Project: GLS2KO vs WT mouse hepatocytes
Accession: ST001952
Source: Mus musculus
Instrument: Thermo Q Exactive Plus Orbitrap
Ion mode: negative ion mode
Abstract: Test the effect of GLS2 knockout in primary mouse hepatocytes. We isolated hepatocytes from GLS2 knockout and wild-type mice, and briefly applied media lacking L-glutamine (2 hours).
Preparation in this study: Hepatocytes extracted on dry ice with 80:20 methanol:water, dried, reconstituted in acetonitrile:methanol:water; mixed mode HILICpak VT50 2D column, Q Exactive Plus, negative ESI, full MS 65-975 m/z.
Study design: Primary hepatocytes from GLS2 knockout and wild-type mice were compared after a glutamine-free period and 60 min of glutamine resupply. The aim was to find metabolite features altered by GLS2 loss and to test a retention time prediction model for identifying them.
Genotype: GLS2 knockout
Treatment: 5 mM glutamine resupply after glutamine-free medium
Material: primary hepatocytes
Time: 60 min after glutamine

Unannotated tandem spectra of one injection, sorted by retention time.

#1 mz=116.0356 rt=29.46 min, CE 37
104.712 <100>

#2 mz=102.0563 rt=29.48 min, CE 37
71.114 <100> | 102.056 <41>

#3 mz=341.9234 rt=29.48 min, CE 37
50.716 <3> | 70.966 <5> | 70.970 <19> | 96.351 <3> | 97.220 <3> | 126.905 <100> |
184.330 <3>

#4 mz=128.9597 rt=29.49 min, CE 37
56.494 <41> | 72.396 <100> | 73.896 <49> | 77.873 <47> | 101.308 <47> | 103.902 <47>

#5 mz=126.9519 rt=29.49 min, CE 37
126.905 <100> | 127.049 <1>

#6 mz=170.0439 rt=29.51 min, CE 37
64.038 <7> | 68.907 <7> | 102.056 <100> | 128.165 <6>

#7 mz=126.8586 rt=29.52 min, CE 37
126.905 <100> | 127.049 <1>

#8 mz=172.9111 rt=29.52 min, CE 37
75.009 <100> | 83.070 <48> | 114.008 <50> | 132.923 <46> | 154.948 <96>

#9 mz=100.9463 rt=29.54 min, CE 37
84.951 <6> | 100.946 <100>

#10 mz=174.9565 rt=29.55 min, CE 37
118.966 <35> | 146.961 <100> | 174.956 <9>

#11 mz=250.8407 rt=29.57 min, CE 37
70.990 <26> | 100.946 <100> | 104.117 <4> | 126.905 <6> | 250.842 <7>

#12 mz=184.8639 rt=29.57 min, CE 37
56.069 <5> | 60.656 <6> | 77.311 <6> | 77.642 <5> | 126.905 <100> | 184.864 <48>

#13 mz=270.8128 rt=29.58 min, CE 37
71.037 <35> | 74.938 <5> | 126.905 <100> | 216.532 <6>

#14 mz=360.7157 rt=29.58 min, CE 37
53.178 <9> | 59.915 <9> | 62.213 <11> | 73.787 <12> | 122.588 <10> | 126.905 <74> |
360.717 <100>

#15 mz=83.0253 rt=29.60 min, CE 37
56.389 <7> | 56.449 <7> | 70.774 <33> | 70.778 <29> | 81.210 <7> | 83.025 <100>

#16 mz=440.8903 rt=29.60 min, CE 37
118.967 <15> | 135.834 <12> | 146.962 <58> | 156.037 <10> | 174.957 <100> | 188.989 <9> |
304.914 <97>

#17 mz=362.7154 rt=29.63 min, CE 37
55.362 <6> | 69.496 <5> | 80.620 <6> | 82.800 <6> | 93.620 <5> | 94.357 <5> |
126.521 <5> | 126.906 <66> | 134.331 <5> | 137.157 <5> | 182.548 <6> | 362.716 <100>

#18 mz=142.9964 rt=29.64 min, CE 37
54.534 <9> | 72.400 <16> | 75.009 <100> | 82.631 <9> | 107.972 <10> | 120.577 <9>

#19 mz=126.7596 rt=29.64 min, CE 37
126.905 <100> | 127.049 <1>

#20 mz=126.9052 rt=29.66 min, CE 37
126.905 <100>

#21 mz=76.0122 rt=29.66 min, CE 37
52.369 <16> | 59.942 <15> | 71.269 <78> | 76.012 <100>

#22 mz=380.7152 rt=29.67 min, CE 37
126.905 <100> | 380.716 <17>

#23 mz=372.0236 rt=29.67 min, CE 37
126.905 <100>

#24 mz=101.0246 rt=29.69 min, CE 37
84.951 <100>

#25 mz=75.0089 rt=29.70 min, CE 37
72.993 <7> | 75.009 <100>

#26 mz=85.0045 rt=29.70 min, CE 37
51.072 <34> | 67.751 <39> | 76.919 <46> | 85.005 <100>

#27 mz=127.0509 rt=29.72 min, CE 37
126.905 <100>

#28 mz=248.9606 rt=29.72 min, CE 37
98.949 <100> | 112.986 <15> | 126.905 <8> | 180.923 <2>

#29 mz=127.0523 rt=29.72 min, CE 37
126.756 <1> | 126.905 <100> | 127.049 <1>

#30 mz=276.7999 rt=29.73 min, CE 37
126.905 <100> | 276.800 <92>

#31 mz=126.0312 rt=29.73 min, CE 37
54.184 <90> | 66.708 <94> | 80.649 <90> | 98.001 <84> | 107.379 <81> | 126.031 <100>

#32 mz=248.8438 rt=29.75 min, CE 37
98.949 <100> | 112.986 <10> | 126.905 <11> | 248.844 <19>

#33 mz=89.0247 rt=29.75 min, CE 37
73.916 <42> | 89.025 <100>

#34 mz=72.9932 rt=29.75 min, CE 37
55.825 <60> | 60.602 <80> | 64.601 <67> | 66.091 <67> | 72.993 <100>

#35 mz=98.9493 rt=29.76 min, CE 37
82.954 <4> | 98.949 <100>

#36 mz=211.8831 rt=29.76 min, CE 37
113.896 <3> | 126.905 <100> | 198.211 <3> | 211.883 <10>

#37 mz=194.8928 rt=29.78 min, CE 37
126.905 <100> | 194.892 <4>

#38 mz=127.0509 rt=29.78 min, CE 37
126.905 <100> | 127.049 <1>

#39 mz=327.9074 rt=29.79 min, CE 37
72.562 <3> | 108.855 <3> | 126.905 <100> | 150.186 <2>

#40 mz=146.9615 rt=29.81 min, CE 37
72.397 <100> | 74.300 <58> | 96.215 <69> | 118.966 <70> | 128.103 <59>

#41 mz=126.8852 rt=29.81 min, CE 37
126.905 <100> | 127.049 <1>

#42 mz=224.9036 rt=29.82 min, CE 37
126.905 <100> | 224.903 <3>

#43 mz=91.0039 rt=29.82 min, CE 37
72.410 <100>

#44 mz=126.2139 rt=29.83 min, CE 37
50.554 <98> | 60.957 <83> | 75.217 <93> | 90.404 <87> | 98.063 <100> | 100.624 <84>

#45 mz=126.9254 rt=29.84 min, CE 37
126.905 <100>

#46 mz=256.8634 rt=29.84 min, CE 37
56.162 <3> | 64.875 <3> | 91.578 <4> | 112.780 <3> | 126.905 <100> | 138.035 <3> |
146.214 <3>

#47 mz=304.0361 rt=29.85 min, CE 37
51.880 <81> | 52.700 <68> | 67.270 <72> | 72.687 <100> | 72.690 <95> | 74.605 <74> |
122.332 <72> | 123.480 <84> | 161.334 <76> | 225.261 <98> | 238.860 <86>

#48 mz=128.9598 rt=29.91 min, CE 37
64.889 <68> | 70.855 <65> | 72.385 <100> | 79.735 <75> | 81.230 <71> | 87.508 <63> |
101.341 <80> | 115.329 <69>

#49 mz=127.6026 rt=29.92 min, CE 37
89.025 <99> | 102.955 <100>

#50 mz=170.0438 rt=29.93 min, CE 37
50.061 <5> | 51.062 <5> | 102.056 <100> | 140.958 <5>

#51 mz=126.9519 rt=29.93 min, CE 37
126.905 <100>

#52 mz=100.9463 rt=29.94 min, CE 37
84.951 <4> | 100.946 <100>

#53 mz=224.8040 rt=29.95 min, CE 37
126.905 <100> | 224.804 <10>

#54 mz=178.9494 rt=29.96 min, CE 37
72.950 <12> | 122.960 <44> | 150.955 <100> | 176.912 <10>

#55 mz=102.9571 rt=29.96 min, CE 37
59.014 <100> | 63.336 <11> | 66.993 <11> | 72.580 <11> | 73.361 <10>

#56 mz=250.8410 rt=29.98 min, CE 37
100.946 <100> | 105.946 <5> | 126.905 <9> | 250.841 <9>

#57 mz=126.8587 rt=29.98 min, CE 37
126.905 <100> | 127.052 <1>

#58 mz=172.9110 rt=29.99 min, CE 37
60.066 <7> | 61.886 <6> | 75.009 <100> | 133.161 <7> | 154.948 <34>

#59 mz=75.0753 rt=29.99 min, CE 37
72.993 <100>

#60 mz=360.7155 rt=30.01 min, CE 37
61.174 <3> | 72.544 <4> | 83.693 <2> | 126.906 <69> | 163.331 <2> | 186.000 <2> |
360.716 <100>

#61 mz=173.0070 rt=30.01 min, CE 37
62.321 <6> | 75.009 <100> | 100.415 <6> | 124.979 <6> | 154.948 <30>

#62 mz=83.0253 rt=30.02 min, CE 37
54.088 <6> | 54.685 <6> | 72.109 <16> | 74.018 <9> | 83.025 <100>

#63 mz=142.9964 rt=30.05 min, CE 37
51.851 <7> | 58.813 <6> | 71.031 <44> | 75.009 <100> | 87.497 <6> | 94.982 <7> |
97.846 <6> | 99.442 <6>

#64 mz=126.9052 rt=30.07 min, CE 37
126.905 <100>

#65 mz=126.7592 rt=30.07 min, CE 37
126.905 <100>

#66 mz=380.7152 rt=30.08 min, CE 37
126.905 <100> | 380.717 <15>

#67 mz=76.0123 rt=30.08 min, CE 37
71.269 <45> | 76.012 <100>

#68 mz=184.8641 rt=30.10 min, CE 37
101.086 <7> | 126.905 <100> | 172.785 <7> | 184.864 <58>

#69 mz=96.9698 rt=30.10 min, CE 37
55.800 <6> | 78.959 <100>

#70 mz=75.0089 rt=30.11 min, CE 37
72.993 <7> | 75.009 <100>

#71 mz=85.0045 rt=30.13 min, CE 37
63.561 <42> | 70.776 <46> | 73.004 <53> | 85.005 <100>

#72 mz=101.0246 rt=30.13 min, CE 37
84.951 <100>

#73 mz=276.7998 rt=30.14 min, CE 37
126.905 <100> | 276.800 <83>

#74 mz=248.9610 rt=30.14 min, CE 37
70.990 <11> | 98.949 <100> | 112.986 <19> | 126.905 <15> | 180.922 <3>

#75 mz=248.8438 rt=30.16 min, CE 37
98.949 <100> | 112.986 <22> | 126.905 <13> | 217.888 <2> | 248.845 <19>

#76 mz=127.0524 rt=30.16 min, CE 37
126.905 <100> | 127.048 <1>

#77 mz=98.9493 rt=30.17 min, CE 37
82.954 <5> | 98.949 <100>

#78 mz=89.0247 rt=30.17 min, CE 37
53.180 <36> | 55.702 <36> | 56.944 <39> | 57.252 <43> | 74.609 <39> | 81.879 <42> |
89.025 <100>

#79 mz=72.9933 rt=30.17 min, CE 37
62.168 <59> | 72.993 <100>

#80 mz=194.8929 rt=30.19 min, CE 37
126.905 <100> | 194.893 <3>

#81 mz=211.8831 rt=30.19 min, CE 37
54.731 <3> | 58.202 <3> | 63.601 <3> | 126.905 <100> | 157.850 <4> | 211.883 <4>

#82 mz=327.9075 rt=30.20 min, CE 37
54.315 <3> | 55.403 <2> | 57.860 <3> | 58.865 <3> | 61.738 <3> | 65.474 <3> |
72.416 <4> | 110.335 <2> | 126.905 <100> | 133.435 <3> | 171.622 <2> | 175.271 <2> |
188.109 <3> | 207.811 <2>

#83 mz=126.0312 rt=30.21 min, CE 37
54.184 <60> | 60.233 <63> | 72.643 <100> | 96.086 <56> | 101.428 <61>

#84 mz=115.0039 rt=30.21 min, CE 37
53.766 <88> | 55.500 <85> | 56.634 <86> | 61.689 <82> | 77.295 <89> | 106.363 <100>

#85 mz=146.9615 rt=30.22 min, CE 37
50.060 <18> | 67.451 <25> | 71.296 <100> | 120.209 <20>

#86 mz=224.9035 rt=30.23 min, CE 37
126.905 <100> | 224.903 <4>

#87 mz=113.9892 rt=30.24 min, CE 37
54.863 <87> | 61.404 <89> | 77.675 <100> | 79.566 <85> | 96.089 <92> | 109.098 <97>

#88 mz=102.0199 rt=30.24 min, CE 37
61.751 <100> | 73.948 <100>

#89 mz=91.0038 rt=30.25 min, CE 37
65.008 <75> | 72.946 <100> | 73.499 <78>

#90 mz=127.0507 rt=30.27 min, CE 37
126.905 <100>

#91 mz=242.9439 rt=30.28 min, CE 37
96.114 <3> | 116.096 <2> | 118.967 <17> | 119.083 <2> | 146.962 <43> | 174.957 <100>
